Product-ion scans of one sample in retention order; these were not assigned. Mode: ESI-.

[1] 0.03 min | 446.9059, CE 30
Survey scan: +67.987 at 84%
174.956   1.000; 242.945   0.112; 146.961   0.059; 295.939   0.056; 344.241   0.054; 355.669   0.052

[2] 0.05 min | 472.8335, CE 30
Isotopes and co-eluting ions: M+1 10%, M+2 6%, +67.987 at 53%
146.938   1.000; 190.928   0.629; 102.949   0.148; 180.899   0.024

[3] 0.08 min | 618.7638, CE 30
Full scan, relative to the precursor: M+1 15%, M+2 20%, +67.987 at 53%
146.938   1.000; 190.928   0.912; 102.948   0.077; 507.151   0.051; 270.066   0.050; 483.889   0.050; 484.727   0.049; 446.658   0.048; 251.142   0.047; 470.014   0.047; 111.957   0.046; 91.048   0.041

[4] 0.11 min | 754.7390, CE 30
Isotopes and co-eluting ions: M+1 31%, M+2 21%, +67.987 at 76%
190.928   1.000; 148.835   0.819; 148.828   0.482; 148.842   0.412; 148.821   0.391; 148.849   0.372; 148.814   0.291; 148.856   0.271; 146.938   0.246; 148.807   0.204; 537.334   0.175; 148.863   0.155; 148.876   0.152; 188.070   0.149; 243.966   0.148; 376.120   0.136; 189.131   0.135; 111.110   0.123; 173.085   0.122

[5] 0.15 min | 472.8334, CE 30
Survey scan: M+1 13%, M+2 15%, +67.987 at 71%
146.938   1.000; 190.928   0.653; 102.949   0.149; 340.659   0.024; 153.179   0.024; 225.950   0.023; 432.367   0.022; 82.928   0.021

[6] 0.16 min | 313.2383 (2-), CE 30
313.238   1.000; 126.905   0.349; 173.484   0.346; 201.112   0.193; 255.233   0.188; 173.493   0.171; 75.008   0.165; 176.900   0.138; 295.228   0.123; 129.092   0.111; 183.139   0.081; 137.532   0.064; 178.648   0.063; 445.778   0.063; 265.342   0.062; 135.408   0.060; 257.569   0.060; 212.565   0.059; 370.543   0.058; 125.420   0.058; 105.314   0.056; 223.656   0.055; 118.185   0.054

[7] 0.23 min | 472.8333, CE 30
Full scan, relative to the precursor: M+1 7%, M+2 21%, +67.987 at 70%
146.938   1.000; 190.928   0.556; 102.948   0.167; 323.329   0.060; 396.840   0.057; 287.286   0.057; 304.900   0.057; 276.094   0.052; 79.945   0.051; 83.986   0.050; 110.879   0.050

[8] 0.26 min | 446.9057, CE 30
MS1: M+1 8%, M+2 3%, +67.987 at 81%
174.956   1.000; 242.944   0.093; 335.163   0.036; 252.981   0.034; 431.505   0.033; 180.900   0.029; 158.979   0.029; 170.797   0.029; 376.206   0.029; 365.332   0.028; 427.837   0.028; 186.183   0.028; 78.971   0.027; 113.988   0.026; 147.142   0.024

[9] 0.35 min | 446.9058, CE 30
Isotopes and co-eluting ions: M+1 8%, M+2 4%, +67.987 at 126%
174.956   1.000; 242.944   0.114; 146.961   0.033; 180.900   0.029; 193.110   0.026; 158.978   0.024; 419.022   0.021

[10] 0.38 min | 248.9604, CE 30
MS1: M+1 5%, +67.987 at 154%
112.985   1.000; 173.483   0.128; 173.493   0.115; 92.920   0.048; 95.482   0.047; 75.111   0.044

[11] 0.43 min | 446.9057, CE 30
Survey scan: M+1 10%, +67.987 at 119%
174.956   1.000; 242.944   0.059; 146.961   0.034; 180.899   0.022; 158.979   0.022; 81.078   0.021; 100.131   0.021

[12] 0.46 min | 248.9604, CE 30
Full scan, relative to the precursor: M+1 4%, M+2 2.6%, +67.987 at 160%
112.986   1.000; 136.909   0.066; 180.922   0.053; 180.913   0.049

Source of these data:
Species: Helicoverpa armigera
MS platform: Thermo Fusion Tribrid Orbitrap
Time: late response (48 h)
Method: negative mode
Medium: artificial diet
Treatment: artificial diet (control)
Material: whole larvae
This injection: sample source: Late
Title: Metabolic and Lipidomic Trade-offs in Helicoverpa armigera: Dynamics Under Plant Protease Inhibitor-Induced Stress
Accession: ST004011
